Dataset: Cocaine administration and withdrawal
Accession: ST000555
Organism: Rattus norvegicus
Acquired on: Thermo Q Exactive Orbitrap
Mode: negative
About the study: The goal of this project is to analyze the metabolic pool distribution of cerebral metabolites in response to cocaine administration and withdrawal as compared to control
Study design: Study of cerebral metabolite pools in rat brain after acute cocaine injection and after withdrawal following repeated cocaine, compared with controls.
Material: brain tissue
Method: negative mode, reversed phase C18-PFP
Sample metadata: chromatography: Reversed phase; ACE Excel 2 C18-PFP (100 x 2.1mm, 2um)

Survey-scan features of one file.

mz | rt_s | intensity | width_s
859.8 | 290 | 7.4e3 | 5
369.3 | 290 | 7.0e3 | 3
526.1 | 290 | 5.8e3 | 3
861.8 | 290 | 5.9e3 | 3
345.5 | 290 | 3.5e4 | 2
379.3 | 290 | 1.4e4 | 2
327.2 | 290 | 1.3e4 | 2
172.1 | 290 | 7.4e3 | 3
367.3 | 290 | 6.4e3 | 3
857.4 | 291 | 2.9e4 | 3
344.4 | 291 | 2.5e4 | 2
343.5 | 291 | 1.6e4 | 2
342.5 | 291 | 1.2e4 | 2
452.2 | 291 | 7.7e3 | 2
341.5 | 291 | 7.6e3 | 2
367.6 | 291 | 6.9e3 | 4
339.4 | 291 | 5.7e3 | 2
862.2 | 291 | 6.7e3 | 2
335.3 | 292 | 3.5e4 | 2
156.2 | 292 | 3.3e4 | 2
213.2 | 292 | 2.7e4 | 3
337.3 | 292 | 1.4e4 | 3
419.0 | 292 | 1.4e4 | 2
441.1 | 292 | 1.3e4 | 3
563.3 | 292 | 1.0e4 | 4
346.5 | 292 | 8.6e3 | 3
453.3 | 292 | 7.8e3 | 4
270.3 | 292 | 7.2e3 | 2
715.4 | 292 | 6.4e3 | 2
338.3 | 292 | 5.6e3 | 4
693.5 | 292 | 1.7e4 | 3
239.2 | 292 | 6.4e3 | 3
392.4 | 292 | 6.2e3 | 2
524.7 | 292 | 6.2e3 | 2
287.3 | 293 | 2.9e4 | 2
431.3 | 293 | 9.5e3 | 2
914.9 | 293 | 7.6e3 | 4
356.4 | 293 | 7.3e3 | 4
463.3 | 293 | 5.8e3 | 5
455.3 | 293 | 1.9e4 | 2
180.3 | 293 | 7.8e3 | 2
386.4 | 293 | 7.7e3 | 2
507.4 | 293 | 7.4e3 | 2
348.3 | 293 | 6.9e3 | 3
907.1 | 293 | 6.5e3 | 3
481.2 | 293 | 6.1e3 | 2
416.3 | 294 | 2.4e4 | 2
491.3 | 294 | 8.3e3 | 2
959.0 | 294 | 7.8e3 | 3
521.5 | 294 | 7.7e3 | 2
522.6 | 294 | 5.5e3 | 8
381.2 | 294 | 3.6e4 | 2
236.2 | 294 | 2.0e4 | 2
187.3 | 294 | 1.6e4 | 2
223.1 | 294 | 1.0e4 | 2
279.2 | 294 | 9.2e3 | 2
683.5 | 294 | 7.0e3 | 3
494.2 | 294 | 7.0e3 | 2
870.5 | 294 | 6.7e3 | 2
662.4 | 294 | 6.1e3 | 3
462.2 | 294 | 5.6e3 | 2
281.2 | 294 | 2.0e4 | 2
257.2 | 294 | 1.4e4 | 2
195.2 | 294 | 1.4e4 | 2
302.9 | 294 | 1.3e4 | 2
520.4 | 294 | 8.2e3 | 3
374.3 | 294 | 6.8e3 | 2
307.2 | 294 | 6.0e3 | 2
311.3 | 295 | 2.2e4 | 5
235.2 | 295 | 6.9e3 | 2
433.2 | 295 | 6.3e3 | 5
535.5 | 295 | 1.7e4 | 1
433.3 | 295 | 1.6e4 | 4
183.1 | 295 | 1.5e4 | 2
483.2 | 295 | 8.9e3 | 4
505.0 | 295 | 6.7e3 | 4
390.3 | 295 | 5.8e3 | 3
848.3 | 296 | 1.2e4 | 2
325.0 | 296 | 9.4e3 | 2
403.2 | 296 | 7.5e3 | 2
565.3 | 296 | 5.8e3 | 4
376.4 | 296 | 3.4e4 | 2
377.3 | 296 | 1.6e4 | 2
964.5 | 296 | 8.7e3 | 4
250.2 | 297 | 1.6e4 | 3
431.3 | 297 | 6.6e3 | 3
506.1 | 297 | 5.7e3 | 1
253.2 | 297 | 1.6e4 | 2
491.2 | 297 | 1.0e4 | 3
371.3 | 297 | 9.5e3 | 3
251.1 | 297 | 7.9e3 | 5
517.3 | 297 | 7.1e3 | 4
319.2 | 298 | 3.0e4 | 1
327.2 | 298 | 9.1e3 | 3
421.2 | 298 | 7.3e3 | 4
339.3 | 298 | 2.4e4 | 2
211.1 | 298 | 1.1e4 | 2
207.1 | 298 | 1.1e4 | 2
449.2 | 298 | 3.2e4 | 2
399.3 | 298 | 1.3e4 | 2
